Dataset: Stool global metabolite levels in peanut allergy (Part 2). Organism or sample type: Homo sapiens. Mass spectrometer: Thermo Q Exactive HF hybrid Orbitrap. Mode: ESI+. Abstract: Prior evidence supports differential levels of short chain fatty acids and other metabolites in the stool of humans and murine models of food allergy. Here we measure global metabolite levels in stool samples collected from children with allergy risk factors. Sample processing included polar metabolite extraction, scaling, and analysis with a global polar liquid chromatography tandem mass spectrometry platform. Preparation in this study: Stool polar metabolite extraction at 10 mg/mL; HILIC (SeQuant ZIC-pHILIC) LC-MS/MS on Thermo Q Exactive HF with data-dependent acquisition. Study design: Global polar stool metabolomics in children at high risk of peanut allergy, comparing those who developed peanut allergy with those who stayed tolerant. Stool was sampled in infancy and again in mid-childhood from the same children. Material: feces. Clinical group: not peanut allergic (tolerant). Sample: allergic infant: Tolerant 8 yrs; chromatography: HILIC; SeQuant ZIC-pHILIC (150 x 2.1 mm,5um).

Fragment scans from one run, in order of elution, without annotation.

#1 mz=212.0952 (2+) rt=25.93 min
{"mz": 58.0661, "i": 5}, {"mz": 59.0501, "i": 1}, {"mz": 72.0815, "i": 4}, {"mz": 88.0763, "i": 1}, {"mz": 90.0918, "i": 3}, {"mz": 123.0113, "i": 3}, {"mz": 168.0688, "i": 1}, {"mz": 212.0953, "i": 100}.

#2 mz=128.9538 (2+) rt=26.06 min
{"mz": 61.9745, "i": 1}, {"mz": 62.9826, "i": 20}, {"mz": 72.6386, "i": 1}, {"mz": 74.0956, "i": 1}, {"mz": 74.1038, "i": 1}, {"mz": 77.3455, "i": 1}, {"mz": 77.4028, "i": 1}, {"mz": 77.4086, "i": 1}, {"mz": 77.4418, "i": 1}, {"mz": 77.4713, "i": 1}, {"mz": 77.4923, "i": 1}, {"mz": 77.9429, "i": 1}, {"mz": 80.8220, "i": 1}, {"mz": 86.3625, "i": 1}, {"mz": 102.4973, "i": 1}, {"mz": 121.7887, "i": 1}, {"mz": 128.9537, "i": 100}.

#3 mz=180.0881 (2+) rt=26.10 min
{"mz": 56.9656, "i": 16}, {"mz": 97.9918, "i": 8}, {"mz": 121.0399, "i": 14}, {"mz": 146.0349, "i": 16}, {"mz": 163.0615, "i": 100}.

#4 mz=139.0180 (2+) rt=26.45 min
{"mz": 54.1213, "i": 15}, {"mz": 56.9657, "i": 100}, {"mz": 58.9302, "i": 13}, {"mz": 65.3802, "i": 15}, {"mz": 68.0480, "i": 15}, {"mz": 70.9236, "i": 12}, {"mz": 70.9426, "i": 13}, {"mz": 71.0117, "i": 12}, {"mz": 73.8741, "i": 12}, {"mz": 73.9895, "i": 14}, {"mz": 73.9939, "i": 24}, {"mz": 73.9995, "i": 13}, {"mz": 77.1190, "i": 14}, {"mz": 77.1502, "i": 18}, {"mz": 77.2414, "i": 13}, {"mz": 77.2464, "i": 18}, {"mz": 77.2524, "i": 13}, {"mz": 77.9366, "i": 14}, {"mz": 80.5623, "i": 13}, {"mz": 80.6497, "i": 12}, {"mz": 80.7130, "i": 15}, {"mz": 80.7182, "i": 14}, {"mz": 80.7516, "i": 14}, {"mz": 84.3910, "i": 16}, {"mz": 84.4300, "i": 15}, {"mz": 86.3571, "i": 13}, {"mz": 92.6569, "i": 12}, {"mz": 113.1432, "i": 12}.

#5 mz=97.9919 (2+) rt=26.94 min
{"mz": 56.9657, "i": 100}.

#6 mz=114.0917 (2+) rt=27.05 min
{"mz": 68.1776, "i": 1}, {"mz": 69.0707, "i": 4}, {"mz": 71.0333, "i": 1}, {"mz": 71.0416, "i": 1}, {"mz": 71.0467, "i": 1}, {"mz": 71.0749, "i": 1}, {"mz": 74.0866, "i": 1}, {"mz": 74.0957, "i": 1}, {"mz": 74.1015, "i": 1}, {"mz": 74.1387, "i": 1}, {"mz": 77.3415, "i": 1}, {"mz": 77.3461, "i": 1}, {"mz": 77.3506, "i": 1}, {"mz": 77.3576, "i": 1}, {"mz": 77.3688, "i": 1}, {"mz": 77.3885, "i": 1}, {"mz": 77.9410, "i": 1}, {"mz": 79.0549, "i": 7}, {"mz": 80.8663, "i": 1}, {"mz": 84.5543, "i": 1}, {"mz": 84.5603, "i": 1}, {"mz": 86.0972, "i": 1}, {"mz": 88.5626, "i": 1}, {"mz": 96.0815, "i": 5}, {"mz": 97.0654, "i": 1}, {"mz": 107.8752, "i": 1}, {"mz": 114.0917, "i": 100}, {"mz": 121.7833, "i": 1}.

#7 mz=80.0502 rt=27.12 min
{"mz": 53.0395, "i": 2}, {"mz": 80.0502, "i": 100}.

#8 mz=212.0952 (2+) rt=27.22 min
{"mz": 58.0660, "i": 6}, {"mz": 59.0502, "i": 1}, {"mz": 72.0816, "i": 5}, {"mz": 88.0763, "i": 1}, {"mz": 90.0919, "i": 3}, {"mz": 123.0112, "i": 3}, {"mz": 168.0696, "i": 1}, {"mz": 212.0952, "i": 100}.

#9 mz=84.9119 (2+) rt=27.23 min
{"mz": 84.9119, "i": 100}.

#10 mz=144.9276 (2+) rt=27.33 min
{"mz": 54.1248, "i": 6}, {"mz": 54.3098, "i": 5}, {"mz": 60.8356, "i": 4}, {"mz": 62.9299, "i": 45}, {"mz": 74.1153, "i": 4}, {"mz": 74.2249, "i": 6}, {"mz": 74.2389, "i": 5}, {"mz": 77.2792, "i": 5}, {"mz": 77.5316, "i": 5}, {"mz": 77.5370, "i": 5}, {"mz": 77.7050, "i": 4}, {"mz": 77.7856, "i": 4}, {"mz": 77.8805, "i": 4}, {"mz": 77.9386, "i": 7}, {"mz": 80.8337, "i": 5}, {"mz": 86.3597, "i": 6}, {"mz": 101.7721, "i": 4}, {"mz": 107.8775, "i": 7}, {"mz": 119.9997, "i": 4}, {"mz": 121.7864, "i": 5}, {"mz": 121.9664, "i": 100}, {"mz": 126.4792, "i": 4}, {"mz": 144.9275, "i": 75}.

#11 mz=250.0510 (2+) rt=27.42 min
{"mz": 54.7278, "i": 2}, {"mz": 58.9327, "i": 3}, {"mz": 62.9570, "i": 2}, {"mz": 71.1788, "i": 2}, {"mz": 71.2268, "i": 3}, {"mz": 71.2333, "i": 3}, {"mz": 74.1637, "i": 2}, {"mz": 74.2406, "i": 2}, {"mz": 74.2918, "i": 3}, {"mz": 74.2977, "i": 4}, {"mz": 77.5643, "i": 3}, {"mz": 77.9332, "i": 3}, {"mz": 77.9380, "i": 4}, {"mz": 81.0455, "i": 3}, {"mz": 84.7728, "i": 4}, {"mz": 84.7872, "i": 2}, {"mz": 93.0127, "i": 2}, {"mz": 119.4108, "i": 2}, {"mz": 133.9427, "i": 2}, {"mz": 138.5585, "i": 2}, {"mz": 153.9716, "i": 3}, {"mz": 153.9840, "i": 3}, {"mz": 154.0003, "i": 3}, {"mz": 160.9670, "i": 35}, {"mz": 181.9683, "i": 2}, {"mz": 218.2438, "i": 2}, {"mz": 250.0511, "i": 100}.

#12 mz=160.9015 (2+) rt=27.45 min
{"mz": 54.1233, "i": 1}, {"mz": 64.4124, "i": 1}, {"mz": 70.1026, "i": 1}, {"mz": 70.1591, "i": 1}, {"mz": 70.2066, "i": 1}, {"mz": 70.2941, "i": 1}, {"mz": 73.2014, "i": 1}, {"mz": 73.2471, "i": 1}, {"mz": 73.2913, "i": 1}, {"mz": 73.3436, "i": 1}, {"mz": 76.4410, "i": 2}, {"mz": 76.5118, "i": 2}, {"mz": 76.5170, "i": 2}, {"mz": 76.5449, "i": 1}, {"mz": 76.5677, "i": 2}, {"mz": 77.9409, "i": 1}, {"mz": 79.9554, "i": 2}, {"mz": 83.5709, "i": 1}, {"mz": 83.5949, "i": 1}, {"mz": 83.6309, "i": 1}, {"mz": 83.6367, "i": 1}, {"mz": 87.6000, "i": 1}, {"mz": 91.6338, "i": 1}, {"mz": 107.8727, "i": 1}, {"mz": 121.7797, "i": 2}, {"mz": 132.0644, "i": 1}, {"mz": 160.9015, "i": 100}, {"mz": 179.7073, "i": 1}.
